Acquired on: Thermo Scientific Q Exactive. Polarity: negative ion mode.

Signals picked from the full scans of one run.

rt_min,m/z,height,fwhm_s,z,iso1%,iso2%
2.12,148.906,1.1e5,14,-,-,-
2.13,283.110,1.3e5,7,1,14,-
2.13,156.012,4.3e4,10,-,-,-
2.17,188.905,5.9e4,70,-,-,-
2.18,300.870,6.0e4,16,-,-,-
2.18,126.859,3.9e4,12,-,-,-
2.20,243.992,8.1e4,11,-,-,-
2.20,126.950,3.9e4,16,-,-,-
2.26,236.953,6.1e4,69,-,-,-
2.26,239.129,6.0e4,6,-,-,-
2.30,248.080,1.6e5,6,2,21,-
2.30,278.000,1.1e5,78,-,-,-
2.30,126.953,7.0e4,10,-,-,-
2.35,181.017,3.7e4,6,-,-,-
2.36,769.501,3.9e4,6,1,49,-
2.37,137.024,6.7e4,19,-,-,-
2.38,339.326,5.6e4,7,1,25,-
2.39,246.008,1.8e5,10,1,7,-
2.40,91.022,1.1e5,4,-,-,-
2.40,82.954,1.1e5,10,-,-,-
2.40,171.012,5.8e4,12,-,-,-
2.41,134.894,7.9e4,17,-,-,-
2.41,160.914,4.5e4,9,-,-,-
2.41,391.288,4.0e4,24,-,-,-
2.42,329.248,2.5e5,5,1,24,-
2.42,87.045,1.6e5,40,-,-,-
2.42,297.280,8.1e4,5,-,-,-
2.42,307.264,7.6e4,5,-,-,-
2.42,331.264,5.6e4,6,-,-,-
2.42,309.279,5.4e4,4,-,-,-
2.42,94.951,3.7e4,5,-,-,-
2.43,343.285,2.9e5,6,1,18,10
2.43,379.252,2.8e5,5,1,18,-
2.43,305.248,1.4e5,5,1,18,-
2.43,329.269,4.9e4,6,-,-,-
2.44,76.970,3.5e5,26,-,-,-
2.44,567.535,1.6e5,4,1,40,-
2.44,284.419,1.3e5,4,-,-,-
2.44,115.920,1.2e5,8,-,-,-
2.44,120.020,6.1e4,42,-,-,-
2.44,200.986,3.7e4,16,-,-,-
2.45,301.217,2.0e5,10,1,27,-
2.45,284.422,6.7e4,5,-,-,-
2.46,539.503,3.8e5,5,1,42,7
2.46,339.927,1.1e5,12,-,-,-
2.46,915.597,7.0e4,6,-,-,-
2.46,968.222,6.3e4,8,1,87,73
2.46,277.217,5.1e4,6,-,-,-
2.46,161.108,4.7e4,77,-,-,-
2.46,81.046,4.0e4,26,-,-,-
2.46,371.077,3.8e4,4,-,-,-
2.46,393.267,3.8e4,3,-,-,-
2.47,134.047,3.8e5,2,-,-,-
2.47,822.184,6.1e4,5,-,-,-
2.47,221.986,4.2e4,6,-,-,-
2.48,182.046,2.5e5,10,-,-,-
2.48,501.430,1.5e5,6,1,33,-
2.48,253.217,1.3e5,5,-,-,-
2.48,74.990,1.1e5,7,-,-,-
2.48,238.941,1.1e5,8,-,-,-
2.48,823.738,1.1e5,5,1,48,-
2.48,895.205,9.4e4,6,1,60,35
2.48,301.238,8.5e4,4,-,-,-
2.48,124.984,8.2e4,12,-,-,-
2.48,529.073,7.5e4,8,1,41,-
2.48,669.530,6.8e4,7,1,47,-
2.48,258.240,6.5e4,5,-,-,-
2.48,163.061,6.1e4,9,-,-,-
2.48,94.951,4.8e4,12,-,-,-
2.48,209.129,4.8e4,6,-,-,-
2.48,703.551,4.6e4,7,-,-,-
2.48,226.061,4.4e4,12,-,-,-
2.48,138.953,4.1e4,10,-,-,-
2.48,891.229,3.7e4,2,-,-,-
2.48,295.085,3.7e4,15,-,-,-
2.49,146.966,4.3e5,14,-,-,-
2.49,283.414,2.5e5,5,-,-,-
2.49,773.587,1.5e5,7,1,58,17
2.49,171.102,1.3e5,8,-,-,-
2.49,894.204,8.6e4,7,-,-,-
2.49,711.288,5.4e4,6,-,-,-
2.49,187.097,5.2e4,5,-,-,-
2.49,337.236,5.2e4,4,-,-,-
2.49,851.770,4.7e4,3,1,65,-
2.49,651.520,4.1e4,7,-,-,-
2.49,916.600,4.1e4,5,-,-,-
2.49,527.446,4.0e4,7,-,-,-
2.49,630.494,3.9e4,8,-,-,-
2.49,605.478,3.6e4,5,-,-,-
2.50,697.291,2.4e5,6,-,-,-
2.50,256.365,1.8e5,5,-,-,-
2.50,746.167,1.3e5,6,1,65,33
2.50,431.139,1.2e5,8,1,23,-
2.50,820.186,1.0e5,6,1,76,-
2.50,621.473,8.7e4,8,1,45,-
2.50,729.588,6.8e4,7,-,-,-
2.50,177.996,6.7e4,6,-,-,-
2.50,711.447,6.5e4,5,1,64,-
2.50,393.241,6.4e4,6,-,-,-
2.50,529.847,6.4e4,4,1,44,-
2.50,891.530,6.0e4,5,1,72,-
2.50,875.534,5.7e4,5,-,-,-
2.50,675.520,5.0e4,6,-,-,-
2.50,613.504,5.0e4,6,-,-,-
2.50,699.289,4.6e4,5,-,-,-
2.50,309.170,3.9e4,7,-,-,-
2.50,268.129,3.7e4,9,-,-,-
2.51,599.488,4.3e5,7,1,40,9
2.51,655.551,2.6e5,7,1,48,12
2.51,672.149,1.1e5,6,1,45,31
2.51,459.326,9.1e4,6,1,41,-
2.51,254.030,7.1e4,5,-,-,-
2.51,671.546,5.9e4,7,1,47,-
2.51,641.536,5.3e4,6,-,-,-
2.51,138.056,4.9e4,13,-,-,-
2.51,743.192,4.3e4,4,-,-,-
2.51,417.904,4.0e4,7,-,-,-
2.51,669.174,3.8e4,6,-,-,-
2.52,473.399,4.3e5,8,1,36,7
2.52,299.201,3.8e5,5,1,23,-
2.52,256.106,1.0e5,3,-,-,-
2.52,163.040,6.7e4,5,-,-,-
2.52,277.181,5.0e4,5,-,-,-
2.52,236.078,4.9e4,3,-,-,-
2.52,529.854,4.7e4,9,-,-,-
2.52,529.077,4.7e4,3,-,-,-
2.53,445.084,2.1e5,11,1,29,-
2.53,701.557,1.1e5,8,1,70,-
2.53,698.284,9.6e4,6,-,-,-
2.53,598.130,7.5e4,9,-,-,-
2.53,571.457,7.4e4,8,-,-,-
2.53,533.420,6.5e4,6,-,-,-
2.53,681.295,3.7e4,6,-,-,-
2.53,313.238,3.7e4,3,-,-,-
2.53,519.347,3.6e4,5,-,-,-
2.54,251.013,1.5e5,7,-,-,-
2.54,164.973,9.5e4,8,-,-,-
2.54,585.328,9.4e4,6,1,39,-
2.54,748.147,6.6e4,6,1,60,-
2.54,623.573,5.0e4,5,-,-,-
2.54,239.023,4.7e4,9,-,-,-
2.54,505.105,4.5e4,6,-,-,-
2.54,183.004,3.7e4,6,-,-,-
2.55,233.154,3.7e5,7,1,20,-
2.55,297.243,3.6e5,6,1,21,-
2.55,236.105,1.8e5,5,1,15,-
2.55,213.186,1.5e5,6,-,-,-
2.55,149.024,1.2e5,8,-,-,-
2.55,201.149,4.1e4,5,-,-,-
2.56,431.086,3.0e5,6,1,22,20
2.56,221.154,1.6e5,8,-,-,-
2.56,595.541,8.0e4,5,1,39,-
2.56,390.239,5.3e4,6,-,-,-
2.56,675.129,4.0e4,5,-,-,-
2.56,253.075,3.9e4,5,-,-,-
2.56,537.147,3.8e4,3,-,-,-
2.56,224.803,3.7e4,10,-,-,-
2.56,637.173,3.7e4,5,-,-,-
2.57,443.247,2.8e5,8,1,18,11
2.57,356.171,2.7e5,5,1,19,-
2.57,207.166,1.1e5,2,-,-,-
2.57,357.937,4.7e4,12,-,-,-
2.57,822.164,4.6e4,9,-,-,-
2.57,407.257,4.6e4,6,-,-,-
2.57,750.126,4.3e4,5,-,-,-
2.58,250.145,3.1e5,8,1,16,-
2.58,96.977,1.2e5,37,-,-,-
2.58,255.104,7.3e4,4,-,-,-
2.58,155.027,5.5e4,50,-,-,-
2.58,253.123,4.6e4,5,-,-,-
2.58,156.066,4.2e4,8,-,-,-
2.59,291.196,1.3e5,8,1,27,-
2.59,674.128,7.4e4,6,-,-,-
2.59,221.082,6.3e4,5,-,-,-
2.59,167.045,6.3e4,8,-,-,-
2.59,424.379,4.1e4,5,-,-,-
2.60,219.175,1.5e5,12,-,-,-
2.60,444.249,5.4e4,5,-,-,-
2.61,357.068,2.4e5,7,-,-,-
2.61,283.080,2.0e5,9,-,-,-
2.61,450.092,1.0e5,5,-,-,-
2.61,92.021,9.6e4,3,-,-,-
2.61,600.109,8.2e4,5,-,-,-
2.61,436.040,7.8e4,4,-,-,-
2.61,510.058,6.6e4,5,-,-,-
2.61,505.175,6.1e4,7,-,-,-
2.61,676.107,5.6e4,4,-,-,-
2.61,188.951,5.3e4,4,-,-,-
2.61,190.948,4.4e4,4,-,-,-
2.61,358.067,4.0e4,4,-,-,-
2.62,74.990,4.1e5,3,-,-,-
2.62,269.212,2.5e5,5,-,-,-
2.62,242.176,1.9e5,5,-,-,-
2.62,526.090,8.7e4,4,-,-,-
2.62,376.074,8.4e4,4,-,-,-
2.62,336.327,8.4e4,7,-,-,-
2.62,524.111,8.0e4,7,-,-,-
2.62,349.055,7.7e4,2,-,-,-
2.62,247.170,6.5e4,5,-,-,-
2.62,316.057,4.8e4,7,-,-,-
